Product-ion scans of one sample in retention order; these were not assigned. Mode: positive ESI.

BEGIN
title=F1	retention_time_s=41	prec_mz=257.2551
[86.921]=61
[113.094]=52
[120.063]=58
[143.108]=66
[185.926]=100
[195.105]=55
[199.187]=66
[205.884]=80
[225.143]=55
[236.936]=58
[237.019]=99
[237.223]=69
[237.955]=73
[238.224]=65
[238.934]=56
[239.152]=62
[242.993]=58
[246.003]=56
END

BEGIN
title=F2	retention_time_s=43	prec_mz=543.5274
[117.021]=49
[223.891]=46
[271.852]=34
[297.113]=52
[340.919]=51
[350.067]=44
[387.894]=43
[461.307]=48
[480.493]=64
[483.775]=37
[489.481]=37
[490.001]=58
[490.490]=45
[498.487]=100
[498.993]=54
[508.507]=39
[509.997]=56
[526.501]=43
END

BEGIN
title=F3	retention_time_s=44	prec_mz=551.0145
[115.965]=31
[193.972]=25
[310.140]=27
[367.445]=26
[457.269]=28
[508.975]=29
[510.204]=25
[517.996]=58
[518.480]=29
[526.987]=100
[527.495]=86
[527.998]=37
[529.493]=31
[538.006]=29
[538.495]=98
[539.502]=28
[539.995]=28
[540.511]=65
END

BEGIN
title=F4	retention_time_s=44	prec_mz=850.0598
[242.159]=34
[522.445]=54
[528.988]=26
[537.830]=38
[546.667]=47
[552.840]=26
[552.985]=23
[563.981]=34
[725.322]=30
[729.643]=54
[751.985]=37
[783.456]=37
[793.391]=24
[801.641]=31
[807.988]=100
[808.990]=26
[823.024]=27
[828.536]=39
END

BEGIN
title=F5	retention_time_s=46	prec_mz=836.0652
[409.866]=72
[488.852]=59
[512.887]=100
[540.802]=44
[582.116]=87
[612.969]=65
[621.170]=72
[631.454]=41
[654.020]=91
[715.744]=69
[741.901]=59
[747.097]=56
[758.460]=74
[778.895]=72
[808.005]=87
[809.022]=37
[832.585]=57
[834.228]=43
END

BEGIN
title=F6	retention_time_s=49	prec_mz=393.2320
[113.135]=59
[149.026]=100
[167.033]=48
[184.977]=60
[205.981]=53
[209.046]=59
[251.069]=45
[279.121]=58
[279.154]=96
[280.166]=50
[318.998]=49
[327.156]=53
[348.196]=47
[351.964]=68
[354.189]=52
[354.931]=54
[362.336]=52
[370.199]=45
END

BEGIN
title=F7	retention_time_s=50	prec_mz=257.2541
[103.083]=39
[160.991]=54
[168.918]=18
[170.999]=44
[175.001]=31
[181.148]=39
[195.911]=52
[214.977]=32
[216.219]=37
[218.993]=46
[224.063]=32
[228.930]=76
[257.251]=100
END

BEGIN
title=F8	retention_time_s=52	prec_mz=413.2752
[105.068]=54
[128.968]=69
[172.891]=83
[181.095]=76
[210.963]=68
[237.166]=61
[242.947]=83
[311.171]=54
[326.894]=61
[339.898]=49
[358.671]=81
[366.187]=66
[370.193]=100
[371.224]=64
[373.905]=47
[374.929]=49
[388.246]=66
[396.160]=54
END

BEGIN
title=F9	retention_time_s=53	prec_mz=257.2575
[93.962]=67
[115.958]=65
[160.991]=63
[183.901]=60
[187.168]=71
[206.948]=43
[211.895]=53
[213.925]=40
[214.933]=26
[214.994]=53
[219.214]=44
[223.105]=46
[228.975]=100
[237.233]=42
[239.146]=50
[239.162]=50
[255.156]=44
[255.185]=58
END

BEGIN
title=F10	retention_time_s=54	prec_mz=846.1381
[222.084]=52
[368.743]=67
[419.817]=64
[435.832]=100
[439.833]=64
[487.920]=84
[523.000]=77
[565.257]=48
[638.801]=84
[657.725]=55
[711.603]=53
[741.842]=44
[746.162]=75
[767.364]=56
[808.011]=95
[808.997]=42
[811.044]=47
[811.152]=55
END

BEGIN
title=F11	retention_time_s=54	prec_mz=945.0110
[346.983]=94
[352.816]=84
[385.136]=62
[411.855]=72
[416.939]=66
[432.242]=100
[456.380]=72
[530.953]=76
[599.363]=84
[607.424]=94
[637.967]=82
[667.319]=70
[796.826]=98
[894.832]=64
[923.011]=68
[924.203]=76
[927.357]=94
[940.646]=82
END

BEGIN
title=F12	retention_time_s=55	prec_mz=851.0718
[150.063]=34
[253.138]=40
[308.100]=44
[431.224]=28
[573.058]=27
[660.300]=30
[670.469]=40
[675.974]=35
[679.854]=41
[744.201]=28
[762.296]=33
[772.798]=34
[807.993]=100
[810.008]=35
[811.033]=31
[828.903]=41
[834.228]=27
[839.398]=47
END

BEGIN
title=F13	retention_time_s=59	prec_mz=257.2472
[120.959]=79
[159.140]=68
[167.919]=68
[180.148]=86
[187.871]=51
[189.864]=56
[196.982]=60
[202.999]=75
[210.937]=100
[213.951]=60
[216.977]=77
[227.031]=74
[232.100]=63
[232.928]=88
[234.202]=28
[235.147]=23
[236.058]=14
END

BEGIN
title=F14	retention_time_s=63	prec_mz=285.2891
[140.954]=67
[192.951]=57
[207.005]=67
[210.998]=62
[212.142]=100
[222.900]=57
[247.136]=40
[255.827]=9
[256.072]=71
[267.138]=14
[268.261]=67
[280.913]=79
END

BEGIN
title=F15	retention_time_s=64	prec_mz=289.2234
[98.056]=38
[103.119]=47
[116.076]=64
[116.110]=45
[120.087]=53
[128.106]=37
[141.115]=37
[144.095]=54
[145.976]=46
[158.118]=51
[160.136]=33
[184.131]=40
[196.935]=39
[211.068]=56
[217.068]=32
[229.219]=65
[229.868]=63
[273.216]=100
END

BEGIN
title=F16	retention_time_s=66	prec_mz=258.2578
[95.012]=70
[145.047]=74
[170.918]=53
[184.163]=40
[186.934]=49
[198.112]=66
[211.959]=64
[217.940]=60
[227.007]=51
[230.955]=41
[235.951]=37
[236.911]=60
[238.043]=43
[238.227]=40
[239.153]=49
[240.160]=69
[256.161]=63
[258.255]=100
END

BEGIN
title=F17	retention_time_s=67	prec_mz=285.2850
[97.134]=90
[111.115]=97
[125.102]=92
[131.108]=70
[135.112]=66
[140.100]=72
[149.912]=80
[174.967]=62
[183.106]=80
[184.964]=79
[195.859]=62
[200.915]=79
[203.025]=100
[211.036]=70
[223.097]=62
[229.219]=64
[250.993]=69
[283.293]=70
END

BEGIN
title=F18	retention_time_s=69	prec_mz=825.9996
[111.954]=53
[224.150]=37
[228.888]=43
[245.896]=40
[262.894]=41
[265.861]=52
[292.813]=39
[292.939]=56
[337.748]=41
[339.895]=45
[409.951]=43
[411.935]=38
[469.909]=100
[581.977]=43
[582.879]=49
[679.475]=51
[822.033]=58
[824.398]=43
END

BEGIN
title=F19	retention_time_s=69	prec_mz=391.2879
[142.998]=40
[149.023]=100
[150.025]=41
[167.044]=58
[184.053]=49
[212.829]=38
[230.843]=42
[262.900]=45
[309.156]=40
[324.861]=39
[326.175]=38
[329.182]=37
[334.829]=53
[352.185]=53
[353.182]=42
[353.216]=46
[370.174]=39
[371.193]=39
END

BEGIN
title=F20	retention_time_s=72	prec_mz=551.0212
[115.959]=30
[125.101]=26
[154.993]=21
[291.093]=21
[306.962]=24
[387.776]=20
[508.983]=23
[509.486]=23
[519.016]=23
[526.983]=100
[527.490]=45
[529.482]=23
[530.229]=24
[538.498]=59
[538.547]=22
[538.998]=54
[539.982]=28
[543.991]=23
END

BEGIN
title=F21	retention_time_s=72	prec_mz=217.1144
[104.954]=100
[111.971]=79
[113.961]=83
[120.089]=77
[135.967]=68
[158.153]=89
[159.058]=79
[174.996]=43
[177.946]=100
[178.986]=53
[181.084]=60
[186.931]=58
[215.088]=81
END

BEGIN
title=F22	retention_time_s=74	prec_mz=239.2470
[134.895]=88
[134.994]=82
[136.987]=67
[154.026]=33
[155.963]=78
[183.810]=24
[190.999]=67
[202.860]=80
[209.000]=92
[217.013]=100
[217.943]=31
[221.036]=88
[223.138]=55
[234.888]=51
END

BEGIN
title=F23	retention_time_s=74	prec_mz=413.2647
[97.971]=53
[136.992]=43
[148.039]=58
[189.018]=47
[198.900]=55
[228.085]=51
[274.839]=46
[312.946]=55
[342.888]=48
[370.198]=45
[375.824]=47
[375.851]=63
[389.298]=56
[390.859]=51
[397.857]=63
[405.355]=44
[411.358]=53
[413.265]=100
END

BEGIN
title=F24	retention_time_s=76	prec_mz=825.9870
[113.019]=75
[122.844]=98
[170.089]=70
[245.896]=73
[249.891]=75
[252.933]=68
[299.922]=75
[337.898]=70
[345.950]=68
[469.908]=100
[481.973]=93
[529.784]=75
[572.324]=70
[581.923]=75
[612.496]=76
[628.253]=68
[636.736]=75
[695.955]=70
END

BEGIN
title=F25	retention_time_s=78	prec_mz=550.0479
[193.964]=37
[288.008]=32
[460.103]=34
[466.094]=26
[498.340]=28
[501.290]=34
[505.294]=28
[510.967]=30
[518.505]=36
[526.012]=71
[526.991]=100
[527.504]=49
[538.504]=39
[538.661]=26
[539.002]=30
[540.002]=30
[545.946]=29
[548.507]=28
END

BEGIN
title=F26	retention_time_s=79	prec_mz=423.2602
[116.963]=42
[152.995]=51
[195.872]=41
[197.038]=43
[214.872]=44
[239.938]=52
[307.133]=43
[321.213]=46
[333.156]=42
[339.194]=41
[341.199]=44
[355.190]=41
[357.206]=46
[358.178]=47
[358.204]=40
[359.204]=100
[360.324]=47
[381.244]=40
END

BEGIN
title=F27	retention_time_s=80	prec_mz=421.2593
[97.967]=23
[165.033]=26
[187.032]=29
[239.236]=26
[244.799]=20
[259.947]=30
[267.105]=20
[335.044]=19
[338.213]=21
[339.199]=100
[355.194]=20
[357.209]=45
[358.212]=40
[375.141]=20
[378.161]=24
[381.201]=18
[386.926]=29
[405.106]=19
END

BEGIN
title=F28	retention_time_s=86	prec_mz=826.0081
[236.957]=68
[245.891]=67
[246.918]=67
[247.888]=100
[259.947]=55
[299.932]=56
[312.946]=60
[321.013]=57
[335.926]=63
[356.323]=56
[389.950]=61
[432.800]=61
[445.948]=56
[467.926]=68
[476.923]=65
[581.923]=56
[583.933]=64
[731.859]=67
END

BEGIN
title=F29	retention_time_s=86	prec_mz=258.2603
[106.978]=93
[112.933]=86
[139.150]=100
[143.110]=63
[147.947]=80
[167.144]=71
[181.197]=52
[182.947]=68
[185.923]=48
[195.180]=75
[217.990]=86
[237.043]=73
[239.145]=59
[241.027]=66
[249.036]=66
[256.260]=75
END

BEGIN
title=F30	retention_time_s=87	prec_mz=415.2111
[142.074]=34
[223.168]=35
[231.085]=36
[254.060]=40
[256.895]=48
[282.978]=37
[294.802]=47
[320.051]=36
[324.248]=32
[355.141]=44
[371.005]=45
[375.214]=23
[380.223]=37
[380.984]=39
[386.240]=38
[391.405]=25
[397.198]=47
[413.263]=100
END

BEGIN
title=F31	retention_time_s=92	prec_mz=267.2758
[97.969]=39
[134.950]=50
[177.013]=36
[215.999]=33
[221.980]=38
[225.009]=38
[225.995]=35
[226.998]=32
[229.210]=100
[237.021]=62
[239.140]=29
[242.884]=35
[265.147]=43
END

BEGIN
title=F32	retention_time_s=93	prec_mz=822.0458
[313.978]=100
[424.752]=74
[467.818]=100
[502.698]=67
[525.820]=65
[540.038]=65
[614.334]=72
[693.930]=59
[712.792]=89
[729.959]=85
[761.823]=96
[762.998]=76
[765.336]=85
[786.885]=80
[789.992]=96
[802.616]=96
[814.681]=74
[818.104]=57
END

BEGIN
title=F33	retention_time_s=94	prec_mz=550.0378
[91.054]=40
[115.962]=100
[119.125]=43
[133.968]=34
[508.968]=41
[509.000]=53
[509.474]=36
[516.977]=41
[517.978]=41
[518.499]=37
[518.979]=37
[526.988]=76
[527.494]=95
[528.485]=41
[529.492]=48
[538.495]=89
[539.008]=65
[539.506]=42
END

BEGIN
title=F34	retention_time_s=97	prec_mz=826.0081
[175.992]=58
[245.899]=47
[247.890]=100
[265.899]=52
[266.887]=52
[310.006]=64
[315.889]=47
[330.958]=48
[337.903]=67
[339.909]=56
[383.937]=59
[494.672]=47
[494.725]=49
[523.978]=58
[583.955]=64
[597.260]=50
[645.426]=67
[717.864]=66
END

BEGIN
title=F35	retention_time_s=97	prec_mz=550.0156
[166.031]=22
[176.003]=27
[257.913]=22
[321.923]=26
[425.380]=24
[441.805]=23
[462.971]=25
[471.479]=24
[505.204]=28
[508.991]=22
[510.001]=24
[517.984]=24
[526.995]=100
[527.494]=42
[528.482]=29
[537.004]=26
[538.502]=39
[539.007]=28
END

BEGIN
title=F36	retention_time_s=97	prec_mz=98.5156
[89.510]=100
END

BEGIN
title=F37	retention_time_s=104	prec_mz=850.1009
[147.067]=37
[199.012]=34
[283.697]=40
[297.147]=25
[314.832]=29
[345.938]=26
[488.992]=34
[591.200]=31
[612.175]=23
[675.987]=23
[696.710]=32
[744.808]=24
[750.549]=33
[751.492]=39
[804.951]=33
[808.008]=100
[809.001]=29
[846.277]=23
END

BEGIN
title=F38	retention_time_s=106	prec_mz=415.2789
[77.904]=31
[214.980]=29
[277.749]=24
[281.173]=38
[289.275]=30
[310.150]=28
[313.206]=26
[321.063]=31
[323.796]=29
[330.922]=27
[371.204]=26
[375.970]=32
[382.320]=36
[389.266]=36
[396.274]=29
[397.245]=28
[413.263]=100
[415.282]=32
END

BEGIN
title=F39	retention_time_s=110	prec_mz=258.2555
[119.127]=73
[131.003]=100
[131.103]=44
[155.121]=49
[183.920]=50
[183.939]=33
[184.925]=56
[185.085]=49
[185.931]=30
[187.170]=49
[195.958]=58
[202.189]=52
[215.012]=57
[219.942]=35
[231.951]=42
[239.891]=48
[242.956]=38
[256.260]=22
END

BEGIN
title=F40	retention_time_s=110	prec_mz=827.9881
[355.077]=17
[420.905]=16
[503.755]=15
[530.902]=15
[536.008]=17
[545.866]=15
[545.922]=19
[578.639]=19
[580.493]=19
[581.927]=16
[609.352]=15
[621.065]=14
[647.592]=17
[694.973]=15
[758.853]=16
[781.746]=20
[797.054]=16
[825.964]=100
END

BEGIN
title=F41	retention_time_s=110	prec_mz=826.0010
[240.092]=92
[243.896]=100
[245.889]=89
[252.938]=70
[347.947]=81
[431.949]=77
[458.443]=79
[471.911]=75
[551.932]=92
[561.935]=83
[570.753]=89
[581.930]=74
[585.687]=79
[592.362]=87
[693.933]=77
[747.956]=72
[795.656]=75
[822.040]=81
END

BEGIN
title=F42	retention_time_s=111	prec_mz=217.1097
[111.968]=30
[113.967]=27
[118.125]=42
[140.154]=44
[141.967]=42
[144.081]=100
[158.927]=44
[158.992]=37
[162.063]=29
[167.112]=43
[167.877]=19
[172.998]=25
[175.973]=24
[191.243]=23
[193.006]=27
[194.999]=43
[206.916]=48
[215.090]=31
END

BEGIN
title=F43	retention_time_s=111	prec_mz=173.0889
[100.962]=33
[109.102]=74
[120.113]=100
[121.033]=67
[125.962]=66
[125.989]=77
[144.977]=92
[153.010]=25
[153.958]=75
[154.960]=20
[155.109]=74
[170.978]=52
END

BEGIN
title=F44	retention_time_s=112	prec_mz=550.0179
[112.992]=24
[115.958]=26
[243.850]=34
[247.934]=30
[321.933]=27
[328.991]=29
[484.689]=27
[507.976]=29
[508.980]=41
[517.988]=32
[526.111]=25
[526.991]=100
[527.497]=28
[529.505]=26
[538.498]=70
[539.004]=69
[539.502]=60
[540.482]=29
END

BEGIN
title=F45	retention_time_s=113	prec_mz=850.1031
[265.984]=75
[484.746]=42
[522.362]=56
[522.849]=47
[551.030]=55
[553.195]=80
[555.805]=55
[585.899]=89
[640.415]=70
[666.963]=58
[675.987]=44
[739.706]=56
[807.923]=42
[808.000]=100
[809.236]=45
[844.582]=84
[847.800]=61
[847.931]=55
END

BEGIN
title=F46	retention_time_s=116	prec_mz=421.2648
[113.958]=38
[182.933]=53
[205.070]=47
[241.064]=60
[252.869]=40
[278.326]=38
[291.082]=40
[291.119]=76
[309.183]=42
[320.026]=54
[322.001]=40
[339.206]=100
[341.185]=57
[351.008]=40
[357.221]=51
[414.370]=42
[419.290]=54
[419.355]=47
END

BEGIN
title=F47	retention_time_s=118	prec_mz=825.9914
[167.944]=54
[203.910]=65
[247.897]=57
[248.900]=100
[270.939]=66
[276.924]=68
[337.900]=66
[339.890]=58
[353.720]=55
[429.015]=77
[429.939]=64
[449.914]=61
[451.900]=58
[469.925]=73
[491.931]=55
[546.955]=58
[578.820]=72
[755.293]=68
END

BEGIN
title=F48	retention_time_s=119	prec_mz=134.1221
[98.093]=85
[99.971]=79
[113.032]=90
[113.965]=83
[113.988]=100
[114.109]=83
[117.961]=83
[118.067]=88
[122.035]=79
[132.065]=83
END

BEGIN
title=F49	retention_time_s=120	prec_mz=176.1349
[106.037]=52
[106.992]=46
[109.943]=50
[116.975]=51
[117.937]=34
[128.956]=38
[131.977]=42
[132.000]=48
[133.928]=100
[137.020]=32
[138.121]=52
[141.089]=44
[150.939]=48
[154.908]=37
[158.007]=49
[158.127]=37
[158.961]=80
[159.977]=61
END

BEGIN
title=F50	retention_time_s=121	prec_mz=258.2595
[77.020]=79
[127.054]=69
[135.005]=77
[160.945]=90
[172.091]=67
[190.891]=67
[197.997]=98
[198.976]=50
[200.937]=31
[218.954]=83
[220.048]=94
[223.001]=67
[223.054]=83
[233.052]=73
[239.152]=100
[256.158]=92
END

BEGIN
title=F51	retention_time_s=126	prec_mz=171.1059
[108.963]=81
[110.008]=71
[119.138]=32
[123.115]=51
[125.101]=100
[128.952]=84
[130.039]=43
[131.925]=78
[132.011]=73
[142.979]=29
[146.968]=71
[150.011]=83
[152.002]=41
[153.091]=95
[153.961]=40
[164.823]=59
END

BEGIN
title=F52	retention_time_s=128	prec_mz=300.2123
[107.048]=39
[125.132]=36
[137.061]=66
[139.051]=54
[159.102]=35
[185.925]=34
[187.205]=53
[212.976]=43
[222.095]=35
[229.927]=38
[229.988]=55
[257.248]=100
[259.958]=33
[265.189]=34
[273.115]=56
[283.173]=44
[284.180]=34
[290.932]=42
END

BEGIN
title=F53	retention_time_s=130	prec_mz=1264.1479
[339.252]=23
[343.114]=33
[343.853]=26
[373.131]=22
[665.647]=22
[696.998]=28
[709.362]=40
[766.310]=29
[790.147]=28
[919.523]=26
[939.545]=28
[943.986]=100
[944.975]=26
[957.311]=25
[1041.326]=26
[1094.445]=22
[1196.182]=29
[1206.154]=25
END

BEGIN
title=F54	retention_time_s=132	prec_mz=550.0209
[115.961]=19
[496.492]=18
[507.987]=25
[508.981]=27
[517.977]=21
[518.989]=29
[526.001]=42
[526.514]=32
[526.995]=84
[527.492]=30
[528.486]=18
[529.498]=43
[529.999]=34
[530.509]=21
[538.496]=100
[539.007]=24
[539.498]=38
[540.492]=19
END

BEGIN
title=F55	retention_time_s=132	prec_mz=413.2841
[111.926]=84
[139.007]=73
[184.074]=77
[222.903]=96
[247.900]=82
[250.977]=79
[326.901]=100
[329.175]=87
[344.858]=70
[352.094]=79
[371.257]=86
[373.185]=71
[384.015]=75
[391.031]=91
[405.189]=82
[410.337]=79
[411.172]=70
[411.333]=95
END

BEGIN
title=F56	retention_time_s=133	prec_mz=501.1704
[137.058]=74
[179.993]=52
[216.953]=52
[225.086]=69
[316.812]=66
[340.114]=63
[343.012]=74
[355.016]=62
[361.015]=58
[369.771]=57
[380.882]=55
[418.842]=100
[440.801]=95
[458.260]=54
[470.071]=74
[493.265]=57
[496.714]=62
[497.699]=69
END

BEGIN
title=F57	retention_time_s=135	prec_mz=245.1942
[128.961]=75
[132.105]=90
[133.102]=50
[146.968]=60
[180.124]=48
[184.985]=73
[193.080]=72
[196.145]=70
[197.130]=58
[201.968]=55
[201.993]=57
[202.976]=100
[204.974]=47
[225.125]=42
[243.098]=77
[243.138]=67
[243.232]=43
[245.193]=55
END

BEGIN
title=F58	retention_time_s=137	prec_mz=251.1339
[83.976]=16
[113.963]=100
[139.112]=55
[202.897]=50
[211.038]=91
[212.002]=43
[213.884]=66
[221.073]=95
[237.101]=62
END

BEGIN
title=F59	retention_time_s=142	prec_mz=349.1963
[96.975]=62
[150.978]=70
[155.059]=64
[197.060]=66
[242.872]=70
[253.096]=92
[253.889]=61
[254.888]=100
[258.248]=74
[272.146]=85
[300.928]=69
[301.004]=70
[310.216]=57
[311.170]=54
[315.089]=66
[324.860]=62
[325.977]=82
[339.208]=72
END

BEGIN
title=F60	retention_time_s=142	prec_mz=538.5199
[243.020]=34
[272.875]=35
[292.074]=48
[296.210]=53
[353.903]=39
[429.254]=37
[469.506]=51
[473.867]=40
[485.416]=33
[491.467]=41
[498.138]=41
[498.494]=92
[500.996]=100
[509.988]=76
[510.481]=50
[526.979]=48
[527.541]=43
[529.210]=44
END

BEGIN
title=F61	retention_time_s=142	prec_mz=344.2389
[127.090]=34
[149.062]=27
[165.089]=29
[209.057]=37
[211.102]=31
[212.147]=37
[215.113]=37
[219.119]=30
[244.944]=30
[253.084]=30
[267.127]=30
[296.186]=45
[311.138]=60
[320.923]=28
[325.168]=28
[327.203]=100
[328.215]=31
[342.135]=39
END

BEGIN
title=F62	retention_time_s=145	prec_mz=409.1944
[199.186]=47
[223.039]=48
[223.087]=60
[233.231]=61
[264.910]=46
[278.164]=58
[299.931]=47
[312.797]=46
[319.926]=55
[323.235]=48
[359.239]=66
[365.075]=48
[366.205]=47
[378.903]=67
[381.857]=79
[388.869]=57
[401.177]=47
[407.190]=100
END

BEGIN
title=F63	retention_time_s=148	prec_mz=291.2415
[98.097]=56
[107.068]=47
[131.003]=49
[140.109]=57
[141.039]=49
[142.123]=56
[160.134]=78
[161.138]=67
[250.973]=80
[251.970]=51
[259.086]=53
[268.863]=59
[272.980]=49
[273.217]=95
[287.983]=63
[289.122]=55
[289.215]=100
[291.245]=48
END

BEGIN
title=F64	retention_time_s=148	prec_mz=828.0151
[350.382]=15
[361.733]=20
[472.459]=16
[489.246]=19
[501.858]=25
[567.168]=20
[581.921]=17
[581.960]=15
[591.310]=26
[626.815]=19
[649.770]=17
[660.845]=22
[712.859]=18
[749.692]=15
[758.594]=21
[794.179]=15
[822.689]=16
[825.968]=100
END

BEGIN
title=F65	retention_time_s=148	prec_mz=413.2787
[141.055]=38
[152.102]=34
[241.970]=35
[262.003]=34
[281.055]=48
[322.301]=32
[324.028]=47
[341.183]=44
[351.261]=46
[370.209]=32
[371.215]=50
[375.406]=50
[376.343]=31
[378.748]=30
[388.296]=37
[392.141]=43
[396.273]=36
[413.275]=100
END

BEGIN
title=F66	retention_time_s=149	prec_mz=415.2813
[93.059]=78
[137.964]=74
[189.130]=93
[195.888]=87
[201.001]=78
[212.013]=61
[251.904]=69
[255.025]=91
[279.150]=69
[297.283]=69
[317.045]=80
[320.064]=83
[329.959]=67
[372.784]=80
[391.258]=61
[396.281]=80
[413.258]=76
[415.276]=100
END

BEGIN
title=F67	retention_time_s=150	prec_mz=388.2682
[149.018]=37
[153.093]=51
[158.966]=37
[163.001]=42
[167.032]=52
[175.032]=51
[207.153]=42
[209.159]=52
[272.944]=58
[277.076]=38
[285.032]=35
[343.203]=41
[343.967]=46
[348.195]=42
[371.225]=100
[373.246]=47
[386.029]=48
[386.256]=47
END

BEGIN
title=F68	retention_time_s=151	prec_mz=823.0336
[156.951]=71
[317.081]=78
[421.154]=67
[544.764]=76
[548.859]=100
[557.358]=95
[563.964]=81
[564.953]=84
[593.025]=76
[598.227]=76
[674.052]=69
[693.959]=83
[716.754]=67
[717.606]=81
[719.121]=78
[747.117]=74
[795.369]=83
[816.059]=71
END

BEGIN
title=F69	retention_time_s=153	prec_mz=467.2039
[98.978]=67
[225.107]=78
[234.829]=78
[255.114]=78
[255.919]=67
[299.125]=81
[339.204]=78
[340.062]=74
[344.994]=100
[346.059]=81
[346.956]=95
[357.215]=91
[381.798]=83
[396.971]=88
[425.046]=71
[429.357]=79
[443.227]=90
[444.057]=72
END

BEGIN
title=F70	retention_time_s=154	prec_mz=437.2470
[119.059]=65
[152.046]=79
[181.057]=97
[192.006]=53
[210.004]=56
[261.147]=58
[329.175]=55
[331.124]=77
[333.039]=65
[343.233]=77
[350.207]=67
[351.138]=59
[374.192]=55
[378.926]=67
[398.237]=58
[412.205]=70
[415.196]=55
[430.223]=100
END

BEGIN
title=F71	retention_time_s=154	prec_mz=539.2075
[175.041]=39
[181.049]=41
[248.009]=59
[274.314]=41
[299.208]=57
[312.959]=59
[323.144]=43
[341.933]=54
[351.176]=46
[372.182]=40
[476.304]=40
[498.490]=100
[500.984]=50
[507.500]=43
[509.985]=39
[513.227]=52
[516.194]=44
[537.598]=42
END

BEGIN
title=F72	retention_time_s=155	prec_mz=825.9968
[188.039]=60
[221.085]=72
[225.943]=57
[245.898]=64
[262.922]=49
[263.904]=100
[271.979]=51
[274.934]=57
[317.889]=57
[335.921]=64
[342.909]=60
[414.272]=63
[453.149]=53
[469.915]=51
[568.231]=55
[589.512]=64
[665.247]=49
[703.935]=64
END

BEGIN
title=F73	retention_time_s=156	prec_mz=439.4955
[171.874]=26
[225.017]=36
[253.195]=34
[259.118]=29
[311.170]=36
[329.171]=26
[349.195]=31
[352.064]=27
[370.199]=29
[379.109]=30
[388.355]=29
[392.228]=27
[397.193]=27
[398.972]=31
[403.085]=29
[404.092]=27
[421.138]=27
[437.235]=100
END

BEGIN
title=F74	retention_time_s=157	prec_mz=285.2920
[100.972]=26
[143.083]=28
[209.074]=29
[211.096]=23
[224.099]=23
[225.217]=22
[238.015]=28
[239.139]=21
[240.974]=22
[244.055]=37
[245.032]=23
[251.126]=23
[262.967]=30
[265.136]=26
[266.077]=30
[266.165]=22
[283.149]=100
[283.205]=23
END

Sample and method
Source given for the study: Homo sapiens
MS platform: maXis
Preparation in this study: Moist swabs (50% ethanol), extracted in ethanol-water (1:1); reverse-phase C18 LC, ESI positive, Bruker maXis Impact MS/MS.
Study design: Skin swabs from many body sites of two healthy volunteers were analysed by LC-MS/MS to map the molecular composition of the skin surface in 3D. Beauty products used by the subjects and blanks are also included.
Data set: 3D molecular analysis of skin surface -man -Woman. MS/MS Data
